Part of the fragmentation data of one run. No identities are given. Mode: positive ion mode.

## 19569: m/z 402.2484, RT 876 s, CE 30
strong (>30%): 56.0179 88.1118 95.1188 140.0447 169.9299 283.2087

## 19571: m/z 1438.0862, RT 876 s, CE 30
strong (>30%): 565.5190 566.5222 591.5352 592.5369
medium (5-30%): 265.2529 384.6879 384.7563 523.9358 593.5477 669.5161

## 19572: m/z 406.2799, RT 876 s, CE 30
strong (>30%): 50.6667 68.2069 100.8671 104.5509 116.6178 250.7351

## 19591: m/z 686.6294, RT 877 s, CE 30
strong (>30%): 139.0751 350.1685 565.9537 632.0270

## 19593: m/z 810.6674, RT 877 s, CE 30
strong (>30%): 184.0732 185.0767
medium (5-30%): 120.9656 186.0776 222.0139
weak (<5%): 86.0965 124.0373 124.9990 222.0396 709.5140

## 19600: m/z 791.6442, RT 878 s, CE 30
strong (>30%): 184.0738 268.2650 269.2671 611.5765
medium (5-30%): 591.5374

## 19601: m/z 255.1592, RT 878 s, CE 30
strong (>30%): 50.0071 224.9518 231.3776

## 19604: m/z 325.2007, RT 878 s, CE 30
strong (>30%): 90.8783 111.6818 139.6979 157.1365 181.6718 245.3955 272.4146

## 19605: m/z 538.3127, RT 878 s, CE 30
strong (>30%): 102.0548 339.2894
medium (5-30%): 210.8048 236.7340

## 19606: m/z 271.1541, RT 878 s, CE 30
strong (>30%): 147.7761 172.0609 181.3569

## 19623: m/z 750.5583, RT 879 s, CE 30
strong (>30%): 88.1120
medium (5-30%): 184.0736
weak (<5%): 188.8644 356.3623

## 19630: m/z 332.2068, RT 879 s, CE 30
strong (>30%): 75.7119 88.1117 138.1898 143.0860 151.4292

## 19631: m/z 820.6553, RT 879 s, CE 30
strong (>30%): 184.0732
medium (5-30%): 88.1123 592.5407 762.6075
weak (<5%): 87.0120 428.6902 517.6782 591.5372

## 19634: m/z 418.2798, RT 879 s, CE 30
strong (>30%): 88.1118 97.0650 116.1551 133.8956 245.9820

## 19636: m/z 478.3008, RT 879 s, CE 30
strong (>30%): 88.1118
medium (5-30%): 144.8892 162.0784 287.3236 301.2395

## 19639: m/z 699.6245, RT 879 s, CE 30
strong (>30%): 103.8560 192.9082 218.8924 225.2391 434.0251

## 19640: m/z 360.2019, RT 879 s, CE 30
strong (>30%): 73.9633 166.1905 189.2359

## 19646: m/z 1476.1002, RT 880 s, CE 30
strong (>30%): 591.5340 603.5341
medium (5-30%): 184.0736 592.5406 604.5361
weak (<5%): 222.8416 265.2527 1340.9867

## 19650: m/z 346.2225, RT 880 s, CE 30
strong (>30%): 79.0653 99.0435 108.8511 113.0592 268.0959

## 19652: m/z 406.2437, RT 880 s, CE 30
strong (>30%): 114.7258 124.3933 124.8381 365.7272

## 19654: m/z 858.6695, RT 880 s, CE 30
strong (>30%): 184.0731
medium (5-30%): 800.6143

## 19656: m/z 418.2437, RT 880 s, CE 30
strong (>30%): 69.9520 72.0676 88.1122 101.0587 368.2642 397.2741

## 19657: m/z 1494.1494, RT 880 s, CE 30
strong (>30%): 184.0733
medium (5-30%): 762.5967
weak (<5%): 501.5990

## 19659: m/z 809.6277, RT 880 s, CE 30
strong (>30%): 184.0731
medium (5-30%): 185.0765 186.0777
weak (<5%): 86.0963 124.9998

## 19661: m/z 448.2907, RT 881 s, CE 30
strong (>30%): 88.1118 175.0111 210.8640 262.8490

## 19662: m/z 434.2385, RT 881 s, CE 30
strong (>30%): 66.7316 88.1120 116.0742 123.0819 134.1950

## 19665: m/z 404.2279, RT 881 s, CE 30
strong (>30%): 53.0770 56.0873 88.1119 256.0705

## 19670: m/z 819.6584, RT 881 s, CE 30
strong (>30%): 88.1121 184.0745 591.5341
medium (5-30%): 336.0387 418.8773 767.9268

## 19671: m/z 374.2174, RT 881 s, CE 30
strong (>30%): 51.9029 57.0340 88.1118 113.9118 159.0681 159.0863

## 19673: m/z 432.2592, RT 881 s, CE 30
strong (>30%): 76.7602 78.7993 78.8229 88.1117 94.1160 102.4331 126.2629 153.5344 294.9357

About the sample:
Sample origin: Caenorhabditis elegans
Mass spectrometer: Thermo Orbitrap ID-X Tribrid
Run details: material: whole worms (day 1 adults); genotype: wild type; medium: NGM plates with OP50, 51 mM NaCl; time: day 1 adult; method: positive mode lipidomics, C18; sample source: C.Elegans tissue
Title: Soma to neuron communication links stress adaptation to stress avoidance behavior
